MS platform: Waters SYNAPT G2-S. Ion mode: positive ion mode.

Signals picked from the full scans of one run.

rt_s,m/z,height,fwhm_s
551,341.017,1.9e3,21
555,207.023,3.4e3,21
555,222.046,2.9e3,21
555,534.295,2.9e3,17
555,701.407,2.4e3,16
555,530.213,2.0e3,16
555,277.103,1.8e3,17
555,409.183,1.7e3,47
555,612.183,1.3e3,35
555,326.377,1.3e3,63
555,198.053,1.2e3,16
560,156.042,6.1e3,38
560,779.147,5.6e3,16
560,381.250,4.1e3,35
560,705.131,2.4e3,16
560,160.902,2.4e3,59
560,409.282,2.0e3,30
560,321.130,1.9e3,16
560,365.157,1.9e3,30
560,483.219,1.5e3,30
560,453.208,1.4e3,63
563,590.610,6.3e3,33
563,454.697,6.1e3,38
563,407.204,5.4e3,30
563,508.664,4.8e3,38
563,688.586,2.7e3,30
563,646.577,2.1e3,37
563,746.551,1.7e3,30
563,279.110,1.6e3,16
563,456.696,1.3e3,33
567,190.891,7.3e3,30
567,201.934,4.1e3,38
567,784.707,2.5e3,21
567,224.821,2.1e3,25
567,744.551,2.1e3,33
572,550.675,6.7e3,33
572,372.751,5.3e3,38
572,267.110,4.3e3,33
572,222.823,3.6e3,30
572,310.019,3.2e3,21
572,608.641,2.7e3,33
572,690.583,2.4e3,30
572,786.560,2.2e3,30
572,805.659,2.1e3,25
572,318.784,1.4e3,26
572,570.703,1.3e3,30
572,842.535,1.3e3,26
576,844.607,7.4e3,21
576,748.626,6.8e3,22
576,764.660,6.7e3,21
576,808.667,6.3e3,17
576,648.652,6.2e3,30
576,388.860,6.1e3,17
576,722.724,6.0e3,17
576,568.705,5.6e3,30
576,192.907,5.1e3,17
576,430.793,5.0e3,21
576,249.003,4.9e3,17
576,626.748,4.7e3,17
576,664.682,4.7e3,26
576,650.650,4.4e3,21
576,802.595,4.3e3,21
576,552.673,4.2e3,33
576,470.728,4.1e3,33
576,292.881,4.1e3,17
576,704.617,4.1e3,30
576,528.770,4.0e3,25
576,666.682,4.0e3,22
576,606.641,3.6e3,33
576,825.636,3.6e3,17
576,788.562,3.4e3,26
576,706.616,3.2e3,30
576,750.623,3.0e3,17
576,756.683,1.9e3,17
576,612.715,1.8e3,25
576,707.685,1.7e3,21
576,652.650,1.3e3,26
581,280.009,4.7e3,25
581,351.068,3.7e3,17
581,246.004,3.4e3,14
581,160.881,2.3e3,30
584,250.912,6.2e3,14
597,170.093,3.5e3,37
597,834.361,2.7e3,21
597,243.918,2.7e3,21
597,365.156,1.4e3,50
597,705.131,1.2e3,26
597,558.363,1.0e3,24
602,241.154,4.5e3,33
602,176.935,3.5e3,12
602,611.183,2.4e3,80
602,280.096,1.9e3,54
602,458.470,1.6e3,37
602,321.130,1.4e3,37
602,439.193,1.2e3,21
602,483.219,1.2e3,21
602,277.104,1.0e3,16
605,236.992,5.1e3,22
605,754.780,3.9e3,26
605,192.123,3.5e3,33
